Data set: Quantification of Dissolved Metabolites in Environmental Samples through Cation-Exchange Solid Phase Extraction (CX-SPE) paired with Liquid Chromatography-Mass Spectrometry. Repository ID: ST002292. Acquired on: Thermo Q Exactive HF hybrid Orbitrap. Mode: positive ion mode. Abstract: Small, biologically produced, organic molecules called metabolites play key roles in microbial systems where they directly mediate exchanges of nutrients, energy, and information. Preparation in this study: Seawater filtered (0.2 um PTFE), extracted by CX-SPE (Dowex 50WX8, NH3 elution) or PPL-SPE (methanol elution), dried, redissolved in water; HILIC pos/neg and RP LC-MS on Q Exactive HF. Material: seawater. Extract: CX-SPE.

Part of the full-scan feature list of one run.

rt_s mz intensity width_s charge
896 248.022 9.7e4 10 -
896 194.085 8.3e4 23 -
896 223.977 3.4e4 21 -
896 179.010 3.0e4 13 -
896 712.953 2.9e4 8 -
896 363.015 2.6e4 9 -
896 478.010 2.5e4 9 -
896 827.947 1.9e4 6 -
896 135.024 1.8e4 6 -
896 482.965 5.4e4 9 -
896 313.144 2.8e4 124 -
896 593.003 2.6e4 7 -
896 229.199 1.9e4 43 -
896 218.975 1.9e4 15 -
897 235.950 4.3e4 13 -
897 832.903 1.9e4 6 -
898 217.077 1.1e5 11 -
898 487.921 6.7e4 12 -
898 602.914 5.3e4 10 -
898 597.959 4.9e4 9 -
898 727.820 2.9e4 13 -
898 230.995 2.5e4 9 -
898 120.957 1.7e4 12 -
899 372.926 6.5e4 13 -
899 226.122 5.7e4 26 -
899 607.870 5.2e4 12 -
899 722.864 3.6e4 11 -
899 216.078 3.1e4 11 -
899 292.014 2.7e4 16 -
899 293.098 1.9e4 11 -
900 220.916 1.2e5 25 -
900 492.876 5.6e4 13 -
900 612.825 4.5e4 14 -
900 260.001 2.3e4 12 -
900 732.774 2.2e4 14 -
900 336.326 1.8e4 80 -
901 354.026 1.4e5 48 -
901 183.965 1.2e5 27 -
901 502.787 9.9e4 10 -
901 278.862 8.8e4 22 -
901 240.906 8.3e4 16 -
901 377.882 7.4e4 14 -
901 158.913 5.9e4 27 -
901 497.831 5.5e4 7 -
901 460.814 5.4e4 13 -
901 104.107 4.8e4 70 -
901 349.117 4.7e4 8 -
901 622.735 4.4e4 9 -
901 617.781 4.2e4 8 -
901 593.925 4.2e4 11 -
901 384.832 3.7e4 20 -
901 518.761 2.5e4 18 -
901 737.730 2.2e4 6 -
901 455.859 2.0e4 14 -
901 451.993 2.0e4 12 -
901 536.165 1.7e4 45 -
902 340.865 6.6e4 27 -
902 398.811 5.8e4 10 -
902 252.138 3.7e4 21 -
902 742.685 2.6e4 12 -
902 334.118 2.2e4 9 -
902 580.764 2.1e4 10 -
902 390.144 1.7e4 8 -
902 713.874 1.7e4 9 -
903 264.884 6.7e4 14 -
904 473.976 1.0e5 13 1
904 404.819 1.0e5 10 -
904 272.970 9.6e4 86 -
904 524.768 5.4e4 9 -
904 105.045 5.2e4 12 -
904 300.844 3.2e4 14 -
904 396.925 3.2e4 9 -
904 516.875 2.2e4 6 -
904 406.814 1.9e4 5 -
905 286.866 2.0e4 13 -
905 546.751 1.8e4 7 -
906 426.801 4.1e4 10 -
906 276.975 4.0e4 9 -
906 495.958 2.1e4 22 -
907 306.852 1.4e5 16 -
907 180.894 8.1e4 48 -
907 346.844 3.7e4 24 -
907 220.887 3.6e4 44 -
907 448.783 1.8e4 14 -
907 420.877 1.8e4 24 -
909 322.826 2.5e4 24 -
911 412.816 1.9e4 24 -
912 376.008 4.6e4 43 -
912 198.124 1.8e4 48 -
912 342.900 1.7e4 33 -
913 193.095 2.2e4 137 -
914 250.051 4.8e4 81 -
920 166.916 4.1e4 67 -
920 405.200 3.7e4 68 1
922 158.986 1.7e4 22 -
923 289.971 5.0e4 16 -
923 311.953 2.0e4 13 -
923 409.920 1.9e4 15 -
924 245.079 2.1e4 78 -
935 315.986 1.8e4 10 -
